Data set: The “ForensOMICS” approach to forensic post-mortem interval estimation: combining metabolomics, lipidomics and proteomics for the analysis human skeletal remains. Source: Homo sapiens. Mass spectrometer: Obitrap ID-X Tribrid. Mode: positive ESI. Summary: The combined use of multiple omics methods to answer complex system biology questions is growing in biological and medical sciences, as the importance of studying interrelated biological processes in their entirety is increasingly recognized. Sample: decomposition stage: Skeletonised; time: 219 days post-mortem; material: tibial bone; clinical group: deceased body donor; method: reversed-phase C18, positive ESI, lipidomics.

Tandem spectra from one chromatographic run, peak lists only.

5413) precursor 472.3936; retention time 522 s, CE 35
```
• 85.9820 ... 0.01
• 89.0594 ... 0.02
• 133.0854 ... 0.02
• 145.9104 ... 0.02
• 271.8823 ... 0.01
• 296.0319 ... 0.01
• 357.3441 ... 0.01
• 472.3935 ... 1.00
```

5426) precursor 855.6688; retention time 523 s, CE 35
```
• 102.8664 ... 0.20
• 126.0671 ... 0.24
• 185.0296 ... 0.30
• 194.7929 ... 0.31
• 216.1468 ... 0.32
• 237.7870 ... 0.33
• 368.9206 ... 0.34
• 385.7088 ... 0.34
• 427.3681 ... 1.00
• 626.4343 ... 0.47
• 646.2097 ... 0.46
• 855.6704 ... 0.62
```

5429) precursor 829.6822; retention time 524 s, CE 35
```
• 124.9993 ... 0.07
• 152.1655 ... 0.04
• 159.0454 ... 0.05
• 182.1729 ... 0.05
• 184.0728 ... 1.00
• 197.9447 ... 0.06
• 255.0249 ... 0.06
• 282.8220 ... 0.05
• 304.2311 ... 0.05
• 308.2475 ... 0.06
• 360.8474 ... 0.05
• 445.7151 ... 0.05
• 524.6534 ... 0.06
• 538.8784 ... 0.06
```

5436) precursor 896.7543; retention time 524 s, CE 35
```
• 97.1013 ... 0.46
• 111.1211 ... 0.46
• 117.1238 ... 0.51
• 135.0386 ... 0.70
• 158.0928 ... 0.81
• 160.1804 ... 0.69
• 281.2079 ... 0.91
• 348.2810 ... 0.94
• 469.8637 ... 0.80
• 470.3710 ... 1.00
• 482.3044 ... 0.80
• 592.4957 ... 0.78
• 646.5535 ... 0.96
• 752.8247 ... 0.83
```

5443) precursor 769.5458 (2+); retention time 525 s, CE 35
```
• 133.0855 ... 0.97
• 173.4591 ... 1.00
• 175.0959 ... 0.07
• 177.1118 ... 0.40
• 199.1252 ... 0.15
• 221.1378 ... 0.28
• 265.1648 ... 0.08
• 341.3399 ... 0.13
• 354.2240 ... 0.08
• 385.3681 ... 0.17
• 386.3680 ... 0.08
• 533.2674 ... 0.07
• 693.9743 ... 0.08
• 761.5353 ... 0.25
• 769.5474 ... 0.23
• 896.0479 ... 0.08
• 1004.6103 ... 0.14
• 1202.6122 ... 0.10
```

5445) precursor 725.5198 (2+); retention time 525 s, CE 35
```
• 133.0855 ... 1.00
• 134.0889 ... 0.16
• 147.3532 ... 0.15
• 147.3630 ... 0.16
• 173.4582 ... 0.43
• 177.1118 ... 0.28
• 218.7210 ... 0.09
• 221.1379 ... 0.30
• 265.1636 ... 0.13
• 309.1888 ... 0.10
• 341.3409 ... 0.10
• 367.3358 ... 0.14
• 369.3521 ... 0.24
• 430.3774 ... 0.14
• 577.5173 ... 0.14
• 723.4509 ... 0.09
• 1082.8020 ... 0.14
• 1214.8751 ... 0.10
```

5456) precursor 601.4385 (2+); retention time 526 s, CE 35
```
• 117.0907 ... 0.08
• 133.0855 ... 0.45
• 133.0903 ... 0.09
• 155.0978 ... 0.09
• 168.8033 ... 0.08
• 173.4592 ... 1.00
• 177.1116 ... 0.17
• 183.3481 ... 0.08
• 185.7750 ... 0.09
• 189.5253 ... 0.08
• 196.4210 ... 0.09
• 216.2852 ... 0.08
• 274.3311 ... 0.13
• 458.8089 ... 0.11
• 460.5833 ... 0.11
• 969.3365 ... 0.12
• 974.2115 ... 0.12
• 1147.7405 ... 0.11
```

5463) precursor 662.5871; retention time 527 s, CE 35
```
• 89.0595 ... 0.01
• 166.0875 ... 0.01
• 265.1165 ... 0.01
• 286.9308 ... 0.01
• 444.2121 ... 0.01
• 662.5862 ... 1.00
```

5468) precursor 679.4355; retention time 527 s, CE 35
```
• 89.0595 ... 0.04
• 157.1623 ... 0.04
• 338.6545 ... 0.04
• 343.0549 ... 0.22
• 363.9913 ... 0.04
• 399.1180 ... 0.21
• 424.1653 ... 0.04
• 455.1799 ... 0.32
• 467.2053 ... 0.05
• 499.2340 ... 0.04
• 511.2422 ... 1.00
• 539.4568 ... 0.04
• 567.3040 ... 0.30
• 646.9813 ... 0.05
• 661.5683 ... 0.07
• 679.4420 ... 0.29
```

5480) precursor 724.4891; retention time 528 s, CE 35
```
• 343.0578 ... 0.16
• 399.1211 ... 0.25
• 455.1839 ... 0.37
• 511.2465 ... 1.00
• 567.3093 ... 0.40
• 623.3726 ... 0.27
• 679.4361 ... 0.09
```

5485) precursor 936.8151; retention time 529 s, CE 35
```
• 99.9127 ... 0.27
• 116.9289 ... 0.34
• 129.1630 ... 0.37
• 133.0851 ... 0.44
• 149.0986 ... 0.44
• 175.1320 ... 0.50
• 227.7359 ... 0.49
• 283.2634 ... 0.59
• 304.6783 ... 0.50
• 489.9867 ... 0.57
• 617.5146 ... 0.65
• 743.7723 ... 0.61
• 816.5467 ... 0.81
• 834.4536 ... 0.71
• 855.7441 ... 1.00
```

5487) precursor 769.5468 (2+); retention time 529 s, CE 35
```
• 133.0855 ... 1.00
• 147.3420 ... 0.09
• 147.3624 ... 0.15
• 165.0908 ... 0.10
• 173.4600 ... 0.38
• 177.1117 ... 0.50
• 199.1248 ... 0.13
• 221.1378 ... 0.25
• 309.1908 ... 0.11
• 341.3417 ... 0.16
• 385.3683 ... 0.17
• 761.5339 ... 0.09
• 769.5403 ... 0.17
• 987.5854 ... 0.09
• 1212.8790 ... 0.10
• 1256.8999 ... 0.13
• 1257.8977 ... 0.14
• 1345.9506 ... 0.09
```
